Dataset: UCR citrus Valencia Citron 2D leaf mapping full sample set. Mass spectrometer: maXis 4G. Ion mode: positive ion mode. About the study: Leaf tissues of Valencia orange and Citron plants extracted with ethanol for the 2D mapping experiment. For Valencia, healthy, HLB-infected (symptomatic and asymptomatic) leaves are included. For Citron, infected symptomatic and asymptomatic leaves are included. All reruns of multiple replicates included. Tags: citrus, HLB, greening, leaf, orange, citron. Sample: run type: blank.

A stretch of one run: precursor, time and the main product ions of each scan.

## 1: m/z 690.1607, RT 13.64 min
- 149.0420 27
- 167.0528 22
- 225.0446 19
- 227.0430 19
- 239.0904 29
- 240.0968 17
- 241.0890 20
- 242.0873 17
- 285.0124 18
- 299.0588 19
- 301.0631 24
- 302.0592 19
- 355.0671 17
- 356.0701 20
- 357.0704 31
- 359.0271 20
- 360.0243 27
- 361.0272 38
- 362.0209 32
- 429.0867 28
- 430.0854 54
- 431.0855 100
- 432.0843 68
- 433.0858 24
- 686.2009 19
- 687.1977 64
- 688.2099 38
- 690.1596 23

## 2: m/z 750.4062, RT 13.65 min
- 147.1173 2
- 219.0969 4
- 250.9057 2
- 251.0900 2
- 275.0800 3
- 317.0326 6
- 331.1448 3
- 333.0667 2
- 369.1972 3
- 388.2115 5
- 431.1198 4
- 471.1594 5
- 489.1703 5
- 522.2300 2
- 637.2808 3
- 653.3202 5
- 693.3492 20
- 693.4028 2
- 694.3604 6
- 695.3506 11
- 696.3600 3
- 709.3809 100
- 709.6090 2
- 710.3828 36
- 711.3832 36
- 712.3787 18
- 712.4506 2
- 713.4029 2

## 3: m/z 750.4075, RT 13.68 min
- 219.0938 4
- 331.1440 3
- 387.1966 3
- 693.3482 8
- 694.3515 4
- 695.3405 3
- 696.3484 2
- 709.3793 100
- 710.3857 38
- 711.3797 40
- 712.3830 19
- 713.3895 4

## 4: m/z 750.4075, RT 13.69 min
- 219.0921 3
- 331.1476 5
- 333.0665 3
- 431.1207 2
- 471.1529 3
- 487.1804 4
- 489.1699 2
- 653.3086 3
- 693.3440 8
- 694.3519 3
- 695.3442 6
- 709.3809 100
- 710.3849 34
- 711.3782 44
- 712.3829 16
- 713.3883 3

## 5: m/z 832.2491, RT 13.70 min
- 147.0703 21
- 149.0406 19
- 167.0534 36
- 168.0531 22
- 222.0880 22
- 225.0372 47
- 239.0951 83
- 249.0098 22
- 266.9991 21
- 281.0468 53
- 299.0691 58
- 300.0618 59
- 301.0592 28
- 326.9803 19
- 355.0680 100
- 356.0664 50
- 359.0280 57
- 418.0447 25
- 418.9955 18
- 429.0867 49
- 488.9277 20
- 491.0433 23
- 503.0890 20
- 504.1104 27
- 505.1035 28
- 577.1268 64
- 578.1251 22
- 832.2474 93

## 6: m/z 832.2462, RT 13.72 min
- 149.0443 29
- 167.0557 9
- 168.0355 10
- 225.0387 14
- 239.0957 35
- 241.0964 9
- 266.9977 15
- 281.0527 10
- 285.0073 22
- 295.1012 18
- 299.0607 57
- 300.0652 18
- 301.0650 16
- 344.9762 24
- 355.0701 100
- 356.0697 45
- 357.0664 10
- 359.0282 22
- 369.1180 9
- 374.0824 10
- 415.0337 14
- 429.0827 18
- 430.0818 9
- 503.1088 30
- 504.1070 11
- 505.1146 16
- 577.1271 15
- 832.2423 55

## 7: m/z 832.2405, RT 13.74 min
- 147.0673 12
- 149.0437 21
- 225.0428 29
- 225.0644 14
- 226.0370 13
- 239.0916 69
- 241.0952 21
- 281.0478 14
- 286.0145 16
- 295.1067 14
- 299.0614 98
- 300.0568 12
- 301.0584 15
- 344.9741 29
- 355.0714 100
- 356.0693 49
- 357.0671 33
- 358.0651 13
- 359.0288 40
- 373.0775 13
- 374.0876 13
- 415.0349 30
- 429.0882 36
- 430.0932 17
- 503.1103 19
- 505.1147 15
- 577.1280 24
- 832.2393 61

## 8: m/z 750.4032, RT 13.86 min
- 195.0260 6
- 208.0580 6
- 216.0010 6
- 219.0924 16
- 238.1095 9
- 255.0300 7
- 282.0779 6
- 331.1528 8
- 333.0514 6
- 349.7904 6
- 388.9992 6
- 431.1146 6
- 453.8779 6
- 472.1604 6
- 607.4342 6
- 637.2961 8
- 679.3043 11
- 693.3486 36
- 694.3522 10
- 695.3571 8
- 696.3467 7
- 709.3786 100
- 710.2930 9
- 710.3802 42
- 710.9438 6
- 711.3853 73
- 712.3747 21
- 732.0024 6

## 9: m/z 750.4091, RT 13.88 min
- 147.1306 13
- 148.1306 9
- 219.1009 11
- 271.0792 18
- 297.1009 8
- 301.0265 9
- 305.0451 8
- 317.0233 8
- 353.0746 8
- 358.8083 9
- 387.1490 8
- 390.9287 8
- 471.1530 22
- 473.1651 8
- 505.1873 9
- 509.2676 9
- 522.2296 9
- 569.1956 10
- 693.3687 22
- 694.3381 15
- 695.3549 15
- 701.4904 9
- 709.3824 100
- 709.4662 9
- 710.3726 41
- 711.3854 50
- 712.3855 13
- 721.8273 11

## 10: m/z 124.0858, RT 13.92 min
- 83.0543 1
- 124.0854 100

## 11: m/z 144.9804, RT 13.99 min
- 121.9644 100
- 123.9643 7
- 131.9604 21
- 144.9810 31

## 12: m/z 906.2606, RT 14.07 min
- 91.0572 16
- 147.0654 16
- 167.0546 17
- 225.0371 44
- 239.0961 70
- 240.0941 46
- 266.9812 14
- 281.0506 16
- 282.0564 21
- 285.0057 16
- 286.0074 20
- 299.0598 82
- 302.0476 17
- 341.0230 14
- 355.0689 100
- 355.1053 17
- 356.0706 21
- 359.0242 43
- 360.0216 23
- 400.9834 18
- 418.9930 18
- 429.0846 96
- 430.0870 18
- 431.0795 26
- 466.8295 15
- 503.1009 24
- 566.8558 16
- 906.2695 19

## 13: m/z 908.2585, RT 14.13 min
- 149.0439 22
- 167.0531 23
- 208.0331 17
- 222.0727 14
- 225.0393 44
- 226.0404 17
- 239.0923 60
- 241.0867 19
- 266.9961 18
- 281.0483 20
- 282.1707 15
- 285.0073 24
- 295.1052 16
- 299.0636 57
- 301.0565 32
- 344.9858 17
- 355.0745 62
- 356.0710 61
- 357.0684 26
- 359.0258 35
- 360.0250 37
- 429.0916 100
- 430.0786 39
- 431.0789 33
- 475.0084 21
- 577.1418 18
- 906.2591 44
- 908.2654 15

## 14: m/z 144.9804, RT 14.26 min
- 121.9645 100
- 123.9616 12
- 131.9605 14
- 144.9804 25

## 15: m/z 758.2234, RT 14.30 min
- 149.0441 18
- 167.0538 17
- 221.0875 17
- 225.0429 50
- 227.0242 17
- 239.0981 93
- 281.0507 28
- 285.0136 19
- 295.1084 16
- 299.0585 69
- 300.0624 17
- 301.0591 28
- 335.9247 15
- 342.9944 15
- 344.9814 66
- 345.9766 19
- 355.0717 20
- 359.0281 74
- 360.0349 15
- 415.0447 21
- 416.0251 13
- 429.0825 43
- 430.0958 28
- 503.1117 83
- 504.1035 59
- 505.1106 25
- 756.5198 15
- 758.2243 100

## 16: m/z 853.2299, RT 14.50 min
- 184.8908 4
- 195.9718 5
- 208.9658 4
- 220.9611 5
- 235.9619 4
- 239.0862 5
- 266.9858 4
- 288.7372 4
- 297.0822 3
- 299.0666 3
- 300.9503 4
- 358.9048 4
- 362.9089 4
- 372.0940 6
- 373.0881 3
- 374.1022 3
- 408.9536 5
- 430.0878 6
- 445.1211 5
- 526.9491 4
- 601.9332 3
- 637.8511 4
- 681.8554 6
- 683.8536 4
- 730.7921 3
- 736.8536 4
- 808.0388 5
- 853.2260 100

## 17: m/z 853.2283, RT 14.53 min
- 128.9615 4
- 207.0358 3
- 284.9998 4
- 355.0816 4
- 356.0730 5
- 358.9131 3
- 363.0256 3
- 368.9448 3
- 371.1023 6
- 372.0997 5
- 374.0952 4
- 429.0856 5
- 430.0867 4
- 445.1127 3
- 447.1395 4
- 571.3611 3
- 592.8229 3
- 663.4275 3
- 664.7498 3
- 675.3658 3
- 693.8855 3
- 700.3003 3
- 720.0128 3
- 725.3990 3
- 737.6539 3
- 762.8077 4
- 838.8504 3
- 853.2271 100

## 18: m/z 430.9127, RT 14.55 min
- 90.9759 20
- 158.9659 6
- 182.9039 8
- 191.9128 8
- 208.9102 6
- 223.0658 10
- 226.9496 100
- 227.0097 5
- 227.9522 11
- 260.9670 8
- 294.9829 6
- 296.8990 6
- 320.8439 5
- 363.8517 6
- 366.9290 5
- 386.9640 7
- 428.3053 8

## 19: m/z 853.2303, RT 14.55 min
- 225.0433 12
- 226.9514 11
- 281.0504 6
- 283.0407 6
- 357.0788 9
- 358.0909 10
- 367.0952 6
- 372.1087 12
- 373.1016 6
- 415.0395 7
- 503.1169 6
- 550.8711 6
- 577.8989 7
- 580.9164 7
- 614.9368 7
- 672.5944 7
- 694.8480 7
- 700.3828 6
- 703.3173 6
- 714.2885 6
- 718.3618 6
- 719.9521 6
- 734.3074 6
- 737.8115 6
- 753.3533 7
- 761.8585 7
- 765.3380 7
- 853.2271 100

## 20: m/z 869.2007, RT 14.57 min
- 80.9454 15
- 149.0339 8
- 184.8938 9
- 226.9482 38
- 227.9497 10
- 235.9518 8
- 250.9513 9
- 281.9994 10
- 314.8604 10
- 326.9046 8
- 390.9166 9
- 430.9198 23
- 461.9323 9
- 508.8914 8
- 511.8741 10
- 598.8826 10
- 600.7715 8
- 603.9023 8
- 606.8934 10
- 630.8083 8
- 686.8928 8
- 688.3868 8
- 689.3916 9
- 728.3831 10
- 729.3396 12
- 751.4083 10
- 760.7337 8
- 869.2038 100

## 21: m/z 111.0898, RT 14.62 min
- 83.9927 10
- 84.9933 7
- 88.0026 6
- 88.9991 4
- 97.0070 51
- 98.0082 12
- 100.9427 5
- 105.9978 8
- 106.0132 23
- 107.0118 19
- 111.0894 100

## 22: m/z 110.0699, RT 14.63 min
- 78.9964 13
- 79.9988 13
- 83.9951 9
- 88.0038 86
- 92.0462 7
- 96.0075 13
- 97.0090 100
- 98.0047 10
- 99.9386 8
- 100.0100 10
- 106.0140 88
- 107.8997 6
- 110.0698 86

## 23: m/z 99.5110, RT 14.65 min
- 75.9228 2
- 78.9961 7
- 88.0033 21
- 89.0037 2
- 92.9471 3
- 93.0015 3
- 97.0079 100
- 98.0050 25

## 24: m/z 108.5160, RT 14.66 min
- 85.0058 9
- 96.0095 31
- 97.0078 17
- 98.0123 100
- 98.9519 11
- 106.0096 19

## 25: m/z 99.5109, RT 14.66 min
- 78.9970 4
- 83.9964 5
- 88.0030 74
- 88.9996 21
- 92.9466 4
- 94.9406 2
- 97.0078 100
- 98.0049 30

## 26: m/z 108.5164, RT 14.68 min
- 85.0053 31
- 85.0497 26
- 87.0033 100
- 88.0050 17
- 94.0105 14
- 96.0092 14
- 97.0102 79
- 97.9918 12
- 98.0106 24
- 98.9332 16
- 98.9507 16

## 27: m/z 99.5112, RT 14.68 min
- 78.9992 4
- 87.0021 6
- 88.0025 56
- 88.9974 4
- 92.9450 4
- 97.0089 100
- 97.0320 5
- 98.0044 28

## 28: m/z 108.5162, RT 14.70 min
- 86.0061 4
- 87.0034 100
- 87.0662 4
- 88.0049 3
- 90.9463 3
- 94.0158 4
- 96.0085 29
- 97.0069 3
- 97.0291 5
- 97.9678 6
- 98.0067 4
- 99.0108 5
- 99.9397 2
- 105.0116 10
- 106.0193 7

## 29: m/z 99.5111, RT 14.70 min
- 76.9324 5
- 79.9860 6
- 81.0176 3
- 87.0025 27
- 88.0034 15
- 88.0184 6
- 89.0003 13
- 96.0071 5
- 97.0086 100
- 97.0294 4
- 98.0069 41

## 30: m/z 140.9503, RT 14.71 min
- 87.9417 5
- 90.9456 11
- 98.9724 14
- 99.0620 5
- 106.9616 7
- 111.9461 4
- 113.9633 10
- 116.9706 4
- 117.9313 5
- 118.9406 5
- 119.9524 4
- 121.9659 3
- 126.9673 5
- 128.9541 5
- 130.9645 4
- 131.9108 4
- 131.9743 4
- 133.9274 4
- 138.9420 4
- 140.9494 100

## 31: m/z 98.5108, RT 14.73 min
- 77.9969 11
- 86.0054 3
- 87.0030 100
- 87.9764 2
- 88.0044 11
- 90.9467 4
- 93.0005 2
- 96.0076 82
- 97.0086 22

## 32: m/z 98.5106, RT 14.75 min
- 77.9961 4
- 78.9967 4
- 86.0062 2
- 87.0036 100
- 87.0416 3
- 88.0015 3
- 89.9630 2
- 95.0091 3
- 96.0077 66
- 97.0084 9

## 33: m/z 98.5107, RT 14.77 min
- 75.9934 3
- 78.0006 6
- 86.0030 2
- 87.0032 100
- 88.0033 16
- 88.0220 6
- 88.0545 2
- 96.0083 98
- 97.0088 22

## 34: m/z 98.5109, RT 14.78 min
- 77.9973 12
- 78.9979 4
- 86.0049 14
- 87.0034 100
- 88.0047 10
- 88.0214 5
- 88.9321 4
- 90.9470 3
- 95.0105 5
- 96.0079 99
- 96.1031 3
- 97.0064 12

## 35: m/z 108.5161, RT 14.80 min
- 77.9980 11
- 78.9990 9
- 82.9962 4
- 86.0046 31
- 87.0025 100
- 88.0062 4
- 88.0215 7
- 90.9017 5
- 91.0813 4
- 95.0095 8
- 95.0303 4
- 96.0084 85
- 97.0301 7
- 97.9973 2
- 99.9439 3
- 100.0235 3
- 103.9401 4
- 105.0126 7
- 106.0319 13

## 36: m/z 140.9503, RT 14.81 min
- 89.9421 20
- 90.9477 21
- 95.9640 7
- 98.9745 6
- 100.9423 6
- 107.9414 7
- 113.9391 5
- 113.9655 14
- 117.9338 14
- 118.9360 18
- 119.9502 6
- 122.9413 5
- 124.9532 5
- 126.9355 5
- 129.9586 6
- 131.9708 14
- 134.9920 5
- 135.9597 3
- 140.9505 100

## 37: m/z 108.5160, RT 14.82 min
- 76.9976 5
- 77.9981 11
- 82.9947 4
- 86.0052 16
- 87.0027 100
- 89.9902 4
- 96.0071 36
- 97.0264 4
- 98.0141 2
- 106.0313 9

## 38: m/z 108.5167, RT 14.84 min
- 77.9972 5
- 82.9985 5
- 86.0037 6
- 87.0036 100
- 88.0180 2
- 92.0494 2
- 96.0073 77
- 97.0269 18
- 97.9925 2
- 99.0125 6
- 99.9463 6
- 106.0324 12
- 106.9827 3

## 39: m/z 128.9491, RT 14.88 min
- 75.0981 4
- 88.0238 9
- 88.9515 9
- 90.9405 7
- 97.0287 9
- 105.9516 10
- 111.9651 7
- 118.0417 14
- 118.9385 9
- 122.0169 10
- 128.9495 100

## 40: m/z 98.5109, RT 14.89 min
- 77.9958 8
- 86.0038 6
- 87.0029 100
- 88.0230 2
- 89.9963 3
- 96.0076 76
- 97.0072 5

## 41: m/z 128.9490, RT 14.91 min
- 74.9500 8
- 84.0402 13
- 88.0223 10
- 88.9652 14
- 90.9435 10
- 90.9713 7
- 96.9380 14
- 106.0340 12
- 107.9499 22
- 113.9632 8
- 116.9900 10
- 118.9393 9
- 118.9675 14
- 119.9470 6
- 121.9533 8
- 125.9562 7
- 126.0094 7
- 128.9495 100

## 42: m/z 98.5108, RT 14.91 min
- 76.9994 3
- 77.9968 5
- 86.0028 2
- 87.0028 100
- 88.0030 3
- 90.9483 4
- 96.0078 79
- 97.0015 3
